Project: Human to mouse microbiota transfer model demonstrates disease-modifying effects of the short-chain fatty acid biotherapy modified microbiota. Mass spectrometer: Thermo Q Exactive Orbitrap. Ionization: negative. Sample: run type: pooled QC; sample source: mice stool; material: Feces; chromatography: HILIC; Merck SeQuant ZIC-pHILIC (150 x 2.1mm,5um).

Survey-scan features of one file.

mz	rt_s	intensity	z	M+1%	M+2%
318.1191	633	3.9e5	-	-	-
284.0972	633	3.5e5	-	-	-
184.0328	633	3.5e5	-	-	-
406.1314	633	3.3e5	-	-	-
526.1768	634	1.9e6	-	-	-
407.1302	634	1.1e6	-	-	-
306.1194	634	8.8e5	-	-	-
455.1774	634	7.9e5	-	-	-
141.0556	634	4.3e5	-	-	-
201.0770	634	4.2e5	-	-	-
112.0403	634	2.9e5	-	-	-
281.0666	634	2.8e5	-	-	-
131.0905	635	2.3e6	-	-	-
361.1136	635	2.0e6	-	-	-
173.0455	635	9.4e5	-	-	-
114.0559	635	7.7e5	-	-	-
180.0526	635	7.1e5	-	-	-
345.0800	635	6.0e5	-	-	-
191.0200	635	5.3e5	-	-	-
218.1116	635	5.2e5	-	-	-
286.0546	635	5.0e5	-	-	-
93.0449	635	4.5e5	-	-	-
397.1913	635	4.4e5	-	-	-
284.1256	635	4.2e5	-	-	-
122.0245	635	3.5e5	-	-	-
153.9981	635	3.2e5	-	-	-
303.1447	635	3.1e5	-	-	-
366.1399	635	1.8e6	-	-	-
243.0174	635	1.2e6	-	-	-
227.0398	635	7.9e5	-	-	-
387.1405	635	7.5e5	-	-	-
311.1246	635	7.5e5	-	-	-
162.0489	635	6.0e5	-	-	-
411.1307	635	5.8e5	-	-	-
297.0360	635	5.2e5	-	-	-
434.1298	635	5.1e5	-	-	-
150.0558	635	4.4e5	-	-	-
268.0448	635	4.4e5	-	-	-
192.0876	635	4.2e5	-	-	-
490.1552	635	4.2e5	-	-	-
